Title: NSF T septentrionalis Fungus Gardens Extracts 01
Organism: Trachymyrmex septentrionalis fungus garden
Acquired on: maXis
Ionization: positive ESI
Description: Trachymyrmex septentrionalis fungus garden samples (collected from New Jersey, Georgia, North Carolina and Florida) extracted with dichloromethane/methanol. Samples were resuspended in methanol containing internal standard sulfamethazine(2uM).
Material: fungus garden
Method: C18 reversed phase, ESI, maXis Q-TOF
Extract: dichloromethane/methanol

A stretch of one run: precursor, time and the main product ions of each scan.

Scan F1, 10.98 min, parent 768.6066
++++ (>70%): 278.1402. +++ (30-70%): 279.1445	322.1295	424.2687. ++ (10-30%): 232.1327	294.1341	304.1158	305.1142	323.1273	334.1991	340.1356	350.1936	391.2843	396.1888	480.3381	481.3358	554.4223	555.4006.

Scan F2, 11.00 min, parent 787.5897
++++ (>70%): 787.5853. ++ (10-30%): 281.1013	674.4562	784.5655	785.5763. + (<10%): 184.0725	253.1012	297.1335	297.2568	333.2045	336.1435	351.2440	370.2301	463.2924	628.4604	675.4700	676.4741	784.4454.

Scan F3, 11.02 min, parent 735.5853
++++ (>70%): 391.2596. +++ (30-70%): 392.2640	409.2708	521.3930	651.5328	735.5788. ++ (10-30%): 279.1336	465.3274	522.4013	539.4035	623.4610	652.5326. + (<10%): 257.2274	280.1298	329.2413	410.2745	493.3915	733.4591.

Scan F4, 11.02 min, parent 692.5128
++++ (>70%): 689.4979	692.5129. +++ (30-70%): 579.3858	690.4982. ++ (10-30%): 577.3708	578.3782. + (<10%): 193.1625	218.1172	241.0744	259.0665	419.1908	465.2489	467.2548	469.2601	506.3218	575.5069	580.3954	657.5222.

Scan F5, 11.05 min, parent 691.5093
++++ (>70%): 689.4951	691.5098. ++ (10-30%): 577.3723	579.3835. + (<10%): 197.0791	236.1277	241.0733	242.0724	298.1413	409.2379	411.2339	465.2413	468.2598	576.4995	578.3796	579.4424	580.3813	684.4499.

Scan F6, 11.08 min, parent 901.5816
++++ (>70%): 591.2610. ++ (10-30%): 559.2352	592.2717	608.2714	609.2652	623.2858	624.2663	624.2982	869.5646	901.5819. + (<10%): 203.1772	278.1299	432.3040	625.2885	627.2328	870.5461	885.5394	898.0233.

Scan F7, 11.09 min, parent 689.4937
++++ (>70%): 689.4972. ++ (10-30%): 241.0689	577.3684	578.3789. + (<10%): 177.1616	181.1181	189.1748	197.0807	211.0572	223.0582	227.2133	242.0704	409.2058	447.2335	465.2442	466.2451	579.3839	580.3865.

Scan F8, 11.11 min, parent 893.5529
++++ (>70%): 539.2412. +++ (30-70%): 540.2410	615.2563	893.5568. ++ (10-30%): 616.2571. + (<10%): 277.0249	521.2164	538.2303	541.2479	570.2596	583.2372	613.4874	614.2422	616.3737	617.2616	831.5385	891.6046	891.6430.

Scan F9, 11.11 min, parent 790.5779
++++ (>70%): 790.5754. ++ (10-30%): 787.5862	788.5949. + (<10%): 287.1640	333.7092	348.0656	375.2163	380.4088	445.2729	575.5168	593.4095	621.4818	625.3046	659.4476	689.4868	708.5508	721.5488	755.5958.

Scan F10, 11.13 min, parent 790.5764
++++ (>70%): 790.5762. ++ (10-30%): 371.2398	595.0443	634.3253	678.4428	786.5423	787.5978. + (<10%): 192.0039	239.0727	275.0819	445.2719	446.2809	506.3499	557.3660	577.5267	578.3964	678.5836	718.6109.

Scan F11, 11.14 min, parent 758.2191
++++ (>70%): 184.0739	299.0585. +++ (30-70%): 225.0430	341.0145	359.0323	415.0361. ++ (10-30%): 222.0832	239.0942	281.0522	300.0639	301.0585	342.0208	344.9801	355.0669	360.0279	361.0212	416.0391	429.0906.

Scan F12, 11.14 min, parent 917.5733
++++ (>70%): 639.2797	885.5630	917.5803. +++ (30-70%): 253.0344	592.2471	593.2749	601.5170	608.2512	640.2831	659.3679	679.9597	789.9860	886.5545	915.5898. ++ (10-30%): 381.8055	625.2555	641.2835	915.6863.

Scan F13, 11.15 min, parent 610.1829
++++ (>70%): 355.0699. +++ (30-70%): 285.0098	299.0599. ++ (10-30%): 221.0856	239.0955	281.0488	356.0721	357.0602	400.9818	415.0390	418.9945. + (<10%): 222.0867	240.1005	266.9985	269.9732	300.0600	301.0576	420.9987.

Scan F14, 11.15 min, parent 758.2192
++++ (>70%): 299.0606	359.0284. +++ (30-70%): 239.0975	341.0176	355.0734	415.0360. ++ (10-30%): 184.0721	225.0457	281.0502	282.0542	300.0638	301.0573	326.9648	344.9777	356.0742	360.0328	429.0925	503.1010.

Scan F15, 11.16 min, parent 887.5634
++++ (>70%): 593.2764	887.5602. +++ (30-70%): 534.2539	594.2845	869.5583. ++ (10-30%): 470.3231	533.2512	592.2698	870.5865	884.5688	885.5434	885.6533. + (<10%): 321.0894	527.4326	561.2484	591.2474	609.3021	615.2748.

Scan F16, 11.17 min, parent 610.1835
++++ (>70%): 355.0697. +++ (30-70%): 239.0964	285.0103	299.0621	356.0722. ++ (10-30%): 221.0840	267.0013	268.9785	281.0521	286.0094	300.0625	344.9765	357.0674	400.9825	415.0363	418.9917. + (<10%): 225.0414	402.9791.

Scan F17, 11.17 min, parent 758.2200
++++ (>70%): 299.0617. +++ (30-70%): 355.0656	359.0279	415.0379. ++ (10-30%): 184.0746	221.0853	225.0448	239.0945	281.0506	300.0640	301.0614	341.0173	344.9748	360.0253	361.0282	416.0346	429.0858	503.1046.

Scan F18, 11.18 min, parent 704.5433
++++ (>70%): 286.1439	304.1549	462.2825. +++ (30-70%): 322.1666	434.2920. ++ (10-30%): 190.1218	245.1157	276.1583	281.1382	287.1429	299.0620	323.1644	350.1609	435.2961	463.2879	480.2982	546.4059	704.5461.

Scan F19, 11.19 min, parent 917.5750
++++ (>70%): 639.2755. +++ (30-70%): 579.2663	621.2297	640.2819	917.5767. ++ (10-30%): 219.1402	275.1496	396.2367	561.2126	565.2249	580.2565	607.2534	622.2416. + (<10%): 188.9988	641.2781	815.5147	899.5440	914.6933.

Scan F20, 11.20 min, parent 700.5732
++++ (>70%): 253.0711	304.1535	322.1707. +++ (30-70%): 190.1228	279.1967	286.1435	350.1645	359.0243	388.2892	434.2845	591.3825. ++ (10-30%): 353.2617	355.0640	372.2311	480.2923	599.4821	691.8927	697.6121.

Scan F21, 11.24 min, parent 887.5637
++++ (>70%): 593.2754	887.5590. +++ (30-70%): 592.2596. ++ (10-30%): 265.1744	279.2321	533.2550	594.2749	610.2730	870.5568. + (<10%): 265.0798	319.1604	534.2519	590.2162	606.2966	609.2758	670.3732	885.5390	885.6331.

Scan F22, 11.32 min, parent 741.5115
++++ (>70%): 741.5097. ++ (10-30%): 215.1449	259.2462	348.2679	421.2185	450.0607	525.4080	685.4223	738.7869. + (<10%): 325.2687	395.3517	488.3308	546.0676	626.4214	659.4895	679.4462	693.4688	706.5037.

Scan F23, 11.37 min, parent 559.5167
++++ (>70%): 559.5127. ++ (10-30%): 345.6625. + (<10%): 550.1666	557.4338.

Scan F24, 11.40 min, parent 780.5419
++++ (>70%): 551.3218. +++ (30-70%): 184.0721	495.2616	552.3209	607.3962	608.3967	663.4550. ++ (10-30%): 270.9945	351.1337	355.0646	356.0778	360.0215	463.3506	496.2699	597.4768	609.4398	664.4506	778.5580.

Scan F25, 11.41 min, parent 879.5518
++++ (>70%): 217.1099. ++ (10-30%): 179.0086	216.1000	216.1420	216.1602	218.1096	335.1506	576.3946	581.4512	834.1125	877.7428. + (<10%): 579.5154	595.2777	598.2537	685.4421	750.7992	831.7568	876.3209.

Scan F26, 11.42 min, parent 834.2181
++++ (>70%): 355.0727. +++ (30-70%): 225.0447. ++ (10-30%): 213.0141	223.0644	281.0522	285.0041	286.0099	287.0035	297.0862	299.0646	300.0603	308.2258	356.0685	359.0313	360.0295	361.0315	579.3701	705.5088.

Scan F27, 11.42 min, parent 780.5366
++++ (>70%): 607.3894. +++ (30-70%): 184.0779	551.3265	552.3397	663.4511. ++ (10-30%): 224.0605	288.0060	356.0714	495.2589	496.2733	554.0137	554.9835	592.2457	608.3955	664.4441	694.0005	694.2476	778.5576.

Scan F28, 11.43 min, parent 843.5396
++++ (>70%): 565.2449. +++ (30-70%): 503.2430	566.2395. ++ (10-30%): 504.2420	521.2520	567.2496. + (<10%): 481.3269	491.2061	505.2452	564.2371	568.2429	569.5513	589.5356	608.3782	668.3710	689.4948	840.6392	841.1646.

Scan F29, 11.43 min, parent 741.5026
++++ (>70%): 741.5024. ++ (10-30%): 177.0065	205.1262	235.2002	333.2044	429.2597	451.4218	475.3691	504.9846	600.2612	606.2485	607.3899	608.4033	685.4431	737.6531	739.5834. + (<10%): 435.1721	484.4005.

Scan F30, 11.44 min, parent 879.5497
++++ (>70%): 217.1029. ++ (10-30%): 215.0790	218.1023	373.3167	575.3984	603.5424	809.0134. + (<10%): 199.0263	215.1227	221.0678	475.3698	583.2797	649.4783	708.4387	789.5844	842.4977	875.6255	876.6631.

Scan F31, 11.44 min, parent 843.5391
++++ (>70%): 565.2415. +++ (30-70%): 503.2397. ++ (10-30%): 504.2467	566.2457. + (<10%): 182.1916	457.6743	467.1732	504.2893	509.3464	521.2570	522.2465	564.2346	735.5297	741.5587	783.6818	840.6231	841.6285	843.5480.

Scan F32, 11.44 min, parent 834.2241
++++ (>70%): 355.0690. +++ (30-70%): 239.0909	299.0615	359.0259	415.0367. ++ (10-30%): 207.0373	225.0415	226.0477	240.0985	281.0508	285.0155	326.9669	356.0724	360.0262	371.0987	418.0341	430.0835	489.0566.

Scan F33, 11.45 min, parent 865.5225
++++ (>70%): 587.2267. ++ (10-30%): 285.2171	355.0640	356.0759	393.3440	519.2621	561.3778	588.2319	588.2646	589.2183	597.3828	709.4146	738.5251. + (<10%): 305.1502	448.1027	499.2754	710.4785	865.5163.

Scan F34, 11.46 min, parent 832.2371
++++ (>70%): 355.0670. +++ (30-70%): 225.0454	239.1023	299.0580	356.0682	359.0187	415.0385. ++ (10-30%): 266.9993	281.0473	282.0475	285.0061	341.0140	357.0748	357.2497	373.0831	489.0670	565.4814	828.6741.

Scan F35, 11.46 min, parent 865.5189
++++ (>70%): 587.2275	588.2218. ++ (10-30%): 201.1083	249.1173	333.1341	355.0728	410.1061	519.3445	575.4010	588.3081	589.2311	605.2260	664.4503	681.6212	686.4282	759.6482	863.6344	865.5211.

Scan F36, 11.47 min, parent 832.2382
++++ (>70%): 299.0623	355.0689. +++ (30-70%): 239.0934	356.0707	357.0654. ++ (10-30%): 221.0859	223.0694	225.0442	240.0949	281.0514	285.0101	295.1092	301.0568	359.0265	415.0417	417.0320	418.9913	429.0907.

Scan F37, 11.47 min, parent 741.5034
++++ (>70%): 741.5024. ++ (10-30%): 260.2603. + (<10%): 259.2610	269.1934	309.1311	327.2447	377.1982	551.3083	551.5144	599.5009	600.5004	615.3920	615.4733	641.6254	645.5320	685.4174	686.4409	737.5919.

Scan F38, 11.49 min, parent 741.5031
++++ (>70%): 741.5068. + (<10%): 178.1619	185.1355	191.1858	281.1368	283.1241	309.1352	330.1808	331.2509	393.3568	397.3693	446.2995	459.2639	495.2781	551.3345	599.4971	685.4187	699.1600.

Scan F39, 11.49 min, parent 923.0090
++++ (>70%): 923.0103. +++ (30-70%): 569.2086	570.2079. ++ (10-30%): 286.0193	339.2183	400.9838	521.2410	579.2838	608.2554	609.2540	640.2817	641.2885	644.2262	645.2370	646.2369	789.9849	832.5309	920.6218.

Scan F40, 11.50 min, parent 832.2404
++++ (>70%): 355.0696. +++ (30-70%): 239.0938	299.0603	356.0697	415.0363. ++ (10-30%): 221.0853	240.0968	281.0521	285.0092	341.0154	357.0699	359.0277	416.0335. + (<10%): 225.0406	300.0603	373.0763	417.0308	418.9952.

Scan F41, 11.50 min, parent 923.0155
++++ (>70%): 919.5802	920.5988. +++ (30-70%): 371.1065	564.3262	603.5488	683.2933	918.5799. ++ (10-30%): 235.1059	285.0031	319.2083	429.1027	528.3649	577.5488	601.4962	647.2390	720.4962	894.1049	920.6526.

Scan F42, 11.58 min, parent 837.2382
++++ (>70%): 299.0618	355.0664	356.0708	357.0666. +++ (30-70%): 221.0841	225.0459	239.0920	240.0987	241.0919	282.0457	300.0642	358.0686	360.0302	429.0866. ++ (10-30%): 343.0057	362.0247	415.0413	416.0363.

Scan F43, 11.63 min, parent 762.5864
++++ (>70%): 762.5897. +++ (30-70%): 184.0744	606.4583	650.4614	706.6314. ++ (10-30%): 352.1465	423.3652	494.3428	604.4428	605.4525	607.2419	607.5208	651.4658	652.4695	725.3070	729.5256	758.6004	760.5629.

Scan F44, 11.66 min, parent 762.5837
++++ (>70%): 762.5900. +++ (30-70%): 650.4628. ++ (10-30%): 184.0986	239.1012	288.1223	400.2407	418.2779	446.3272	604.4645	605.4628	606.4614	607.4807	651.4529	652.5106	706.6450	707.6471	743.6241	745.5890.

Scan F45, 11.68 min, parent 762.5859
++++ (>70%): 762.5822. +++ (30-70%): 606.4709	650.4635. ++ (10-30%): 184.0695	187.0858	271.9924	281.0574	306.1312	448.3472	467.3184	494.3470	650.5239	651.4720	701.3179	706.6275	759.5992	760.7783. + (<10%): 466.0782.

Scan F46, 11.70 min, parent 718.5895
++++ (>70%): 718.5903. ++ (10-30%): 173.1390	204.1920	225.0424	241.1953	277.2254	290.1695	359.0980	361.1283	433.3015	461.3714	495.2511	562.4409	576.5024	607.4005. + (<10%): 205.0514	356.0600	699.5448.

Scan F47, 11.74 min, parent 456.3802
++++ (>70%): 456.3806. ++ (10-30%): 190.0866.

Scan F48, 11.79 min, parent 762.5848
++++ (>70%): 762.5854. ++ (10-30%): 650.4627	651.4693. + (<10%): 185.0799	244.1349	258.2327	306.1367	355.0706	448.3433	464.2885	467.3198	504.2333	538.3351	576.3843	632.4374	652.4661	700.1982	758.5130.

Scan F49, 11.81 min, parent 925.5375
++++ (>70%): 922.0001. +++ (30-70%): 923.0062. ++ (10-30%): 299.0641	337.1024	355.0669	359.0306	429.0931	603.2419	650.2785	799.5355	800.5266	801.5475. + (<10%): 279.2436	371.0984	446.1514	528.2032	628.2697	925.5306.

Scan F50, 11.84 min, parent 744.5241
++++ (>70%): 744.5224. +++ (30-70%): 279.2158	287.1705	463.3062	481.4801	571.4597	645.4471	673.5633	676.5843	741.6386. ++ (10-30%): 276.0696	286.1838	510.4392	690.6771	693.6299	726.6169	742.5293	742.6105.

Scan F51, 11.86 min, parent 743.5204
++++ (>70%): 743.5217. ++ (10-30%): 211.1009	212.0910	231.1700	300.2798	332.2708	333.2042	340.1948	501.0025	551.4905	613.5710	652.6575	676.5807	677.5946	685.4312	686.6606	691.5621	700.6534.

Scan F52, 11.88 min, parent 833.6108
++++ (>70%): 833.6139. ++ (10-30%): 206.1406	268.0994	283.0420	283.1336	298.2842	337.3098	355.0694	376.1811	404.1934	417.0220	482.3062	482.3981	613.9805	614.4678	767.6743	831.5820	831.7042.

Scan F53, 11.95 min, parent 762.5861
++++ (>70%): 762.5858. +++ (30-70%): 184.0741	650.4676. ++ (10-30%): 233.0826	283.0326	300.0593	302.0557	433.3121	505.3650	520.3447	594.7755	606.4663	608.2643	635.4592	680.4917	730.4768	747.6300	759.6066.

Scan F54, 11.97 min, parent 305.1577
++++ (>70%): 305.1559. ++ (10-30%): 174.0939	217.8820	240.8773. + (<10%): 243.0472	243.1346	248.8480	303.1825.

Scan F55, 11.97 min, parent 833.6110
++++ (>70%): 833.6149. +++ (30-70%): 831.5907	831.6544. ++ (10-30%): 214.0235	250.0787	267.0795	286.1045	309.2790	356.0570	399.3205	487.3367	554.0032	565.3514	691.4881	719.4667	773.5883	817.6270	818.6729.

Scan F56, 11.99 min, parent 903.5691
++++ (>70%): 901.5445. +++ (30-70%): 591.2589	607.2543	625.2769	661.2993	884.5430	885.5604. ++ (10-30%): 547.2856	548.2745	567.2281	617.2655	624.2872	627.2471	662.3043	823.5058	883.5355	886.5573	887.5458.

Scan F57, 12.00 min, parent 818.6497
++++ (>70%): 818.6499. +++ (30-70%): 706.5158. ++ (10-30%): 356.2098	482.2636	539.2529	541.2654	563.4238	576.3991	688.5169	707.5375	708.5223	801.4914	814.9174	816.6477. + (<10%): 323.2910	548.3943	594.3911	748.5696.

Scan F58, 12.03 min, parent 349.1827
++++ (>70%): 349.1855. ++ (10-30%): 271.0985. + (<10%): 290.1382	290.2122	292.1509	321.2888.

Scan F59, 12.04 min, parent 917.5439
++++ (>70%): 639.2438. ++ (10-30%): 551.2277	552.2365	579.2238	595.2512	621.2460	640.2402	641.2516	889.5510	899.5383. + (<10%): 478.3273	517.2294	535.2310	554.2615	562.2241	580.2291	584.1865	596.2534.

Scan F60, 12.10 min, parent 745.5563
++++ (>70%): 745.5565. ++ (10-30%): 633.4308. + (<10%): 184.0696	195.0005	239.0536	241.0835	261.2239	307.2793	449.2032	521.3063	572.4744	601.4940	603.5350	634.4362	635.4410	645.6060	743.4715	743.5855.
